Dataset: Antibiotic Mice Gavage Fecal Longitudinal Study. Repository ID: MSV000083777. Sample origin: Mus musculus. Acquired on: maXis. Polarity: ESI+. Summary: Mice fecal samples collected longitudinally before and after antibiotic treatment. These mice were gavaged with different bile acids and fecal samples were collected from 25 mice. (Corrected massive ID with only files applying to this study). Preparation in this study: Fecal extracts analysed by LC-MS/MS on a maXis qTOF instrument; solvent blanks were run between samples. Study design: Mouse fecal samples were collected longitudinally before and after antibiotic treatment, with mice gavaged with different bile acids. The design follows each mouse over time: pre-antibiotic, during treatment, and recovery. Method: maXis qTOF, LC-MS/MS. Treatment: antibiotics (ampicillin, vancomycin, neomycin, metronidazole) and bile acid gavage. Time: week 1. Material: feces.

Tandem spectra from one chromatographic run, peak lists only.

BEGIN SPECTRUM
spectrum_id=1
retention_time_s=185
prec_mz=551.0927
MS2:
106.065,1000
160.043,607
191.081,563
201.065,426
249.070,401
259.071,467
277.063,354
295.073,247
312.100,544
333.090,771
END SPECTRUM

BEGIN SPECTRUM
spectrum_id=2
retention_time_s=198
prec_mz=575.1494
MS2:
162.055,576
166.062,79
188.000,108
188.035,1000
189.041,102
190.052,107
208.055,107
240.158,93
245.079,93
409.094,92
END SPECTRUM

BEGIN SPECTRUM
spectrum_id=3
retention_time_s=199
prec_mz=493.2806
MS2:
119.052,221
120.056,256
155.120,203
225.089,257
229.200,562
251.072,661
252.070,223
265.082,1000
466.265,231
493.277,827
END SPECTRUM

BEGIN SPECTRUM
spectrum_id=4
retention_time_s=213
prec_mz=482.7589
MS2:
177.055,823
187.146,1000
188.149,270
209.084,158
215.138,931
220.094,207
308.196,424
309.199,173
322.209,245
425.220,197
END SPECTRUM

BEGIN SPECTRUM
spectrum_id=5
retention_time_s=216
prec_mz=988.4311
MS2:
263.139,589
323.159,227
350.113,304
477.276,231
555.285,245
585.301,462
621.312,988
622.311,268
639.324,1000
640.326,435
END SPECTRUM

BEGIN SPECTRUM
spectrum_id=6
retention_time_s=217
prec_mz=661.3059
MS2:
116.072,96
177.055,140
215.133,95
302.169,94
455.222,82
499.252,201
541.257,212
564.263,98
617.266,242
661.311,1000
END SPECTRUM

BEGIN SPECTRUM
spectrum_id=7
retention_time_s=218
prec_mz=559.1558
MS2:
109.031,59
146.060,50
162.018,55
162.055,1000
163.061,137
177.055,87
190.048,455
208.059,199
251.143,93
279.134,64
END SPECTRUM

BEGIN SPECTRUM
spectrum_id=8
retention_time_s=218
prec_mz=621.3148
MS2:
263.140,141
295.166,204
351.958,128
393.971,198
413.975,128
475.994,199
477.992,486
540.008,1000
541.010,139
558.019,354
END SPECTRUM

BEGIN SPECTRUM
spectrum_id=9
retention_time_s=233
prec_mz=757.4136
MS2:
147.065,108
162.053,91
177.055,160
190.048,125
207.066,103
265.160,88
325.177,112
361.192,141
379.209,1000
380.214,329
END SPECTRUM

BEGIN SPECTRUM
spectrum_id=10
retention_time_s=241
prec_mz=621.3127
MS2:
116.071,176
218.102,672
263.139,310
331.186,768
393.970,270
455.990,220
475.991,194
477.988,360
540.007,1000
558.014,282
END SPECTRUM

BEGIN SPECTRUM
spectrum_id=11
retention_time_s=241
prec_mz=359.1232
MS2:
106.065,447
114.037,356
128.052,126
160.043,1000
163.087,127
173.071,148
174.060,385
201.065,167
213.063,181
333.090,156
END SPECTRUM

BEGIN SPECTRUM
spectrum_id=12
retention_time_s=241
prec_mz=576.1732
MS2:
116.069,108
147.043,157
158.079,149
162.056,168
163.057,116
175.037,592
177.052,197
184.072,105
207.065,1000
263.138,188
END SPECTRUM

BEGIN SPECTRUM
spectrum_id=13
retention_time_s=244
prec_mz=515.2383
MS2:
121.102,72
126.024,141
145.028,374
162.059,70
177.055,1000
178.062,153
205.084,124
271.056,305
321.183,94
339.191,62
END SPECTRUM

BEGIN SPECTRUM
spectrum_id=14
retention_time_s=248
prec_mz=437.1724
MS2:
198.107,79
306.052,123
318.048,88
349.073,233
350.088,76
366.094,124
378.098,1000
379.101,302
420.143,213
421.139,67
END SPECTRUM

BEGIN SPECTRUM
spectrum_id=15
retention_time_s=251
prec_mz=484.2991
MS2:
110.071,262
137.059,176
145.027,271
156.075,138
173.128,102
177.055,1000
420.281,100
438.295,200
466.291,117
484.304,593
END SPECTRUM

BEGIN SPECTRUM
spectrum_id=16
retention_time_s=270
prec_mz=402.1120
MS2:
85.032,85
111.065,60
120.086,109
173.104,67
185.074,63
187.137,59
194.057,119
228.048,1000
229.052,151
230.043,59
END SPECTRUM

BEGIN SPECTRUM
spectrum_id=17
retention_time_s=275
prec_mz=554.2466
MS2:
86.091,108
116.072,86
148.005,148
225.089,81
298.190,181
337.252,76
518.224,99
536.236,171
552.330,93
554.248,1000
END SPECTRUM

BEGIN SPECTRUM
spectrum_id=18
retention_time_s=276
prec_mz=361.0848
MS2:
105.071,35
128.064,44
142.077,37
143.088,62
159.030,61
167.074,40
182.062,146
194.055,53
228.049,1000
229.050,107
END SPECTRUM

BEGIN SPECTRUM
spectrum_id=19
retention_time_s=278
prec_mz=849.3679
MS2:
147.043,265
177.055,1000
323.089,284
411.184,332
413.272,179
439.186,948
440.185,186
585.219,344
587.237,196
615.222,406
END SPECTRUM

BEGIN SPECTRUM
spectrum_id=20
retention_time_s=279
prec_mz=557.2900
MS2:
126.021,144
148.003,1000
181.097,135
288.194,165
373.194,163
396.185,167
432.278,302
433.280,159
498.211,206
557.285,606
END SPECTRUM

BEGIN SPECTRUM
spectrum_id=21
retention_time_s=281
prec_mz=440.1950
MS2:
145.028,193
149.058,55
177.054,1000
178.055,119
211.110,39
248.128,68
265.154,48
266.158,31
296.200,34
319.197,59
END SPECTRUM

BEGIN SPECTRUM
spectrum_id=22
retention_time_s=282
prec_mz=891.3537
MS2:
177.055,1000
181.053,217
207.067,276
208.066,121
291.133,810
292.144,191
387.150,215
439.186,120
566.202,119
579.191,214
END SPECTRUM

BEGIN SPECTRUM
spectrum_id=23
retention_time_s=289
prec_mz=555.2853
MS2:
120.080,336
148.003,227
162.055,1000
180.064,215
231.111,750
247.148,508
263.139,122
275.133,148
457.324,239
458.333,199
END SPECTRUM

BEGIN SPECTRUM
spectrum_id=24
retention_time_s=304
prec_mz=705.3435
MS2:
126.019,135
148.002,131
162.058,207
208.059,335
227.144,124
337.250,342
380.190,130
462.267,1000
463.273,346
530.256,257
END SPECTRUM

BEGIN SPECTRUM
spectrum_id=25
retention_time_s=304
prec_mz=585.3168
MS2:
144.102,154
148.004,1000
316.222,307
317.215,102
401.224,203
424.214,159
456.236,85
526.238,230
527.243,137
585.325,554
END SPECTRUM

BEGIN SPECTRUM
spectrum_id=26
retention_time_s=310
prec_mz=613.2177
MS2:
145.029,229
146.030,48
177.054,1000
178.058,69
229.155,65
246.112,107
378.100,79
420.138,91
434.338,60
437.172,159
END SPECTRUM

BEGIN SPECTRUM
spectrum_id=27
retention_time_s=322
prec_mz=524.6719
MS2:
106.063,130
114.041,76
160.043,1000
191.083,105
201.060,78
208.106,130
259.073,145
333.096,330
346.212,112
407.136,82
END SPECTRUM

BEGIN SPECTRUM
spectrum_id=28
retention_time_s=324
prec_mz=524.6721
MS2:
114.037,190
122.027,112
160.044,1000
162.037,117
201.064,146
208.105,170
259.069,153
333.091,401
334.100,133
349.287,125
END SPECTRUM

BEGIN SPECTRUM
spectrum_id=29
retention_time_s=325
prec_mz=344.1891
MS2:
91.055,126
95.082,95
105.069,109
106.066,81
107.050,105
113.010,75
139.020,141
222.189,113
239.146,1000
240.153,117
END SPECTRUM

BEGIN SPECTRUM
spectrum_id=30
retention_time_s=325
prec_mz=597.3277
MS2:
116.069,129
197.081,85
210.092,476
211.094,165
228.100,122
238.087,1000
256.093,289
323.176,408
324.189,76
351.165,146
END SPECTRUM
